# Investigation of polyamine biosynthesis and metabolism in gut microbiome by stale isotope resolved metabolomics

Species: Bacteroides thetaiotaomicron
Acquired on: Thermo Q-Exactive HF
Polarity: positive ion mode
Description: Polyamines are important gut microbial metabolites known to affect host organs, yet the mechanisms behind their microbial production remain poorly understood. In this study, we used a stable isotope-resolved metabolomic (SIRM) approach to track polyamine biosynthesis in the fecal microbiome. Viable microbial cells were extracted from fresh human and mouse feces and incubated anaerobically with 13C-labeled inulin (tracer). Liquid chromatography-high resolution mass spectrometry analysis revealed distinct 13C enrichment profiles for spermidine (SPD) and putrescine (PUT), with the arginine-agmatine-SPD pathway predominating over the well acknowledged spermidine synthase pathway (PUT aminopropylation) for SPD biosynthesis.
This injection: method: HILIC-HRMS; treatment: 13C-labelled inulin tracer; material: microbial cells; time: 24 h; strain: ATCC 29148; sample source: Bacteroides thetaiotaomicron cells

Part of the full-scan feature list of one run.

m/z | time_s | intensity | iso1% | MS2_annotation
100.0762 | 534 | 1.1e7 | - |
274.1875 | 534 | 6.4e6 | 11 | C11H24N5O3+
341.6855 | 534 | 4.0e6 | 10 |
118.0866 | 534 | 3.5e6 | - |
118.0866 | 537 | 3.2e6 | - |
146.0813 | 538 | 4.3e6 | - | C6H12NO3+
102.0554 | 538 | 3.0e6 | - |
110.0717 | 538 | 3.4e6 | - | C5H8N3+
146.0813 | 541 | 4.4e6 | 8 | C6H12NO3+
108.0560 | 541 | 2.8e6 | - |
277.6560 | 543 | 1.3e7 | 27 |
110.0717 | 543 | 6.3e6 | - | C5H8N3+
118.0866 | 543 | 3.7e6 | - |
247.1402 | 543 | 2.9e6 | 10 |
102.1283 | 543 | 6.2e6 | - |
102.1282 | 545 | 6.2e6 | - |
258.1102 | 546 | 8.1e7 | 9 | C8H21NO6P+
100.0762 | 546 | 1.1e7 | - |
111.0557 | 546 | 8.1e6 | 7 | C5H7N2O+
118.0867 | 546 | 3.5e6 | - |
156.0768 | 546 | 1.3e8 | 7 | C6H10N3O2+
90.0555 | 546 | 3.0e7 | - |
108.0560 | 546 | 5.2e6 | - | C5H6N3+
90.0555 | 549 | 4.3e7 | - |
100.0762 | 549 | 1.0e7 | - |
110.0717 | 549 | 7.0e6 | 5 | C5H8N3+
174.0875 | 549 | 5.4e6 | 7 | C6H12N3O3+
108.0560 | 549 | 5.3e6 | - |
132.0658 | 550 | 4.7e6 | 6 | C5H10NO3+
120.0658 | 550 | 3.5e6 | - | C4H10NO3+
90.0555 | 553 | 6.5e7 | - |
111.0557 | 557 | 2.9e6 | - |
90.0555 | 560 | 9.6e7 | 4 |
132.0769 | 560 | 5.0e7 | 0 |
230.0960 | 560 | 6.5e6 | 11 | Ergothioneine, C9H15N3O2S [M+H]+
427.3896 | 560 | 5.1e6 | 28 |
118.0866 | 560 | 3.1e6 | - |
100.0762 | 562 | 1.1e7 | - |
118.0866 | 562 | 3.1e6 | - |
129.0661 | 563 | 1.3e7 | - | C5H9N2O2+
